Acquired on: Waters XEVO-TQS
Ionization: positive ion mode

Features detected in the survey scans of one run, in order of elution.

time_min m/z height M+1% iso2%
5.93 221.732 3.3e6 - -
5.93 179.020 3.2e6 - -
5.96 146.937 2.7e7 - -
5.96 147.065 2.7e7 - -
5.96 146.745 2.7e7 - -
5.96 146.681 2.7e7 - -
5.96 147.130 2.5e7 - -
5.96 234.090 8.3e6 - -
5.96 194.069 7.7e6 - -
5.96 321.045 7.7e6 - -
5.96 194.261 7.7e6 - -
5.96 193.876 7.4e6 - -
5.96 193.941 7.4e6 - -
5.96 280.193 7.4e6 - -
5.96 233.770 7.3e6 - -
5.96 321.429 7.3e6 - -
5.96 321.173 7.0e6 - -
5.96 73.803 7.0e6 - -
5.96 194.005 7.0e6 - -
5.96 321.237 6.9e6 - -
5.96 235.563 6.8e6 - -
5.96 194.133 6.8e6 - -
5.96 193.812 6.8e6 - -
5.96 320.981 6.7e6 - -
5.96 251.955 6.5e6 - -
5.96 320.917 6.3e6 - -
5.96 68.680 6.3e6 - -
5.96 194.325 5.9e6 - -
5.96 193.748 5.9e6 - -
5.96 193.684 5.7e6 - -
5.96 251.827 5.7e6 - -
5.96 194.389 5.7e6 - -
5.96 194.453 5.6e6 - -
5.96 233.450 5.4e6 - -
5.96 253.492 4.9e6 - -
5.96 299.147 4.6e6 - -
5.96 298.954 4.5e6 - -
5.96 233.386 4.1e6 - -
5.96 296.970 3.9e6 - -
5.96 253.556 3.9e6 - -
5.96 253.172 3.7e6 - -
5.96 252.916 3.1e6 - -
6.00 213.983 3.1e7 - -
6.00 214.240 3.1e7 - -
6.00 146.873 2.9e7 - -
6.00 213.919 2.8e7 - -
6.00 73.739 8.3e6 - -
6.00 320.853 7.7e6 - -
6.00 320.789 7.0e6 - -
6.00 55.999 5.8e6 - -
6.00 56.191 5.7e6 - -
6.00 362.343 4.9e6 - -
6.00 320.725 4.8e6 - -
6.00 145.657 4.1e6 - -
6.00 145.529 3.3e6 - -
6.03 55.935 6.1e6 - -
6.03 217.249 6.1e6 - -
6.03 252.083 5.3e6 - -
6.03 252.980 4.8e6 - -
6.03 299.339 4.2e6 - -
6.03 299.083 3.8e6 - -
6.07 343.199 2.6e7 - -
6.07 343.263 2.5e7 - -
6.07 343.327 2.3e7 - -
6.07 343.391 1.8e7 - -
6.07 99.612 1.0e7 - -
6.07 360.038 9.7e6 - -
6.07 359.782 9.7e6 - -
6.07 359.718 9.4e6 - -
6.07 343.711 9.3e6 - -
6.07 343.903 6.9e6 - -
6.07 343.839 6.5e6 - -
6.07 280.322 6.2e6 - -
6.07 279.809 5.7e6 - -
6.07 362.471 5.1e6 - -
6.07 363.176 4.4e6 - -
6.07 55.615 4.1e6 - -
6.10 99.548 8.4e6 - -
6.10 361.511 7.6e6 - -
6.10 362.727 6.0e6 - -
6.10 362.151 6.0e6 - -
6.10 279.745 5.3e6 - -
6.10 280.386 5.0e6 - -
6.10 56.255 5.0e6 - -
6.10 69.192 4.9e6 - -
6.10 344.159 4.9e6 - -
6.10 100.445 4.7e6 - -
6.10 56.063 4.2e6 - -
6.10 299.403 3.9e6 - -
6.10 253.940 3.4e6 - -
6.13 342.879 2.6e7 - -
6.13 343.007 2.5e7 - -
6.13 360.550 2.4e7 - -
6.13 358.438 2.1e7 - -
6.13 342.687 2.0e7 - -
6.13 359.398 1.8e7 - -
6.13 359.462 1.6e7 - -
6.13 342.559 1.5e7 - -
6.13 100.124 1.4e7 - -
6.13 100.316 1.4e7 - -
6.13 99.996 1.3e7 - -
6.13 100.252 1.3e7 - -
6.13 358.374 8.9e6 - -
6.13 360.230 8.9e6 - -
6.13 361.447 8.7e6 - -
6.13 362.856 6.9e6 - -
6.13 343.967 6.7e6 - -
6.13 344.415 6.3e6 - -
6.13 344.031 6.2e6 - -
6.13 362.087 6.1e6 - -
6.13 361.767 6.1e6 - -
6.13 55.679 5.3e6 - -
6.13 363.304 3.7e6 - -
6.13 254.132 3.3e6 - -
6.17 360.615 2.6e7 - -
6.17 343.071 2.5e7 - -
6.17 342.815 2.4e7 - -
6.17 342.943 2.3e7 - -
6.17 343.135 2.3e7 - -
6.17 361.255 2.2e7 - -
6.17 360.486 2.2e7 - -
6.17 342.623 1.8e7 - -
6.17 360.422 1.8e7 - -
6.17 361.319 1.6e7 - -
6.17 344.928 1.5e7 - -
6.17 345.120 1.5e7 - -
6.17 359.526 1.2e7 - -
6.17 344.736 1.2e7 - -
6.17 344.607 1.2e7 - -
6.17 359.910 1.2e7 - -
6.17 344.543 1.1e7 - -
6.17 359.654 1.1e7 - -
6.17 345.248 1.1e7 - -
6.17 344.800 1.1e7 - -
6.17 361.383 1.1e7 - -
6.17 359.590 1.1e7 - -
6.17 345.184 1.0e7 - -
6.17 344.864 1.0e7 - -
6.17 359.846 1.0e7 - -
6.17 342.495 9.7e6 - -
6.17 278.529 9.5e6 - -
6.17 360.102 9.2e6 - -
6.17 361.639 8.4e6 - -
6.17 361.575 7.4e6 - -
6.17 344.479 7.2e6 - -
6.20 116.070 5.1e7 - -
6.20 116.199 5.0e7 - -
6.20 115.942 4.8e7 - -
6.20 116.135 4.6e7 - -
6.20 116.006 4.5e7 - -
6.20 115.750 4.5e7 - -
6.20 115.878 4.4e7 - -
6.20 116.263 4.0e7 - -
6.20 115.814 3.8e7 - -
6.20 115.686 3.2e7 - -
6.20 116.327 2.8e7 - -
6.24 326.807 7.4e7 - -
6.24 327.064 7.3e7 - -
6.24 326.936 7.0e7 - -
6.24 326.743 7.0e7 - -
6.24 327.192 6.8e7 - -
6.24 327.128 6.7e7 - -
6.24 327.000 6.7e7 - -
6.24 326.871 6.5e7 - -
6.24 326.679 6.5e7 - -
6.24 327.256 6.3e7 - -
6.24 326.615 5.7e7 - -
6.24 327.320 5.4e7 - -
6.24 328.728 5.2e7 - -
6.24 328.984 5.2e7 - -
6.24 326.551 5.1e7 - -
6.24 328.920 5.0e7 - -
6.24 328.856 4.9e7 - -
6.24 328.792 4.7e7 - -
6.24 329.048 4.6e7 - -
6.24 329.113 4.6e7 - -
6.24 326.487 4.0e7 - -
6.24 329.177 4.0e7 - -
6.24 327.384 3.9e7 - -
6.24 329.305 3.7e7 - -
6.24 328.664 3.6e7 - -
6.24 329.241 3.5e7 - -
6.24 328.600 3.4e7 - -
6.24 328.536 3.0e7 - -
6.24 329.369 2.5e7 - -
6.24 328.472 2.4e7 - -
6.27 657.490 1.0e8 - -
6.27 657.426 1.0e8 - -
6.27 657.554 9.5e7 - -
6.27 480.215 7.8e7 - -
6.27 657.618 7.5e7 - -
6.27 657.682 6.9e7 - -
6.30 745.837 1.1e8 - -
6.30 834.310 1.0e8 - -
6.30 699.807 1.0e8 - -
6.30 834.054 1.0e8 - -
6.30 833.990 1.0e8 - -
6.30 743.788 9.5e7 - -
6.30 701.728 8.9e7 - -
6.30 470.227 8.7e7 - -
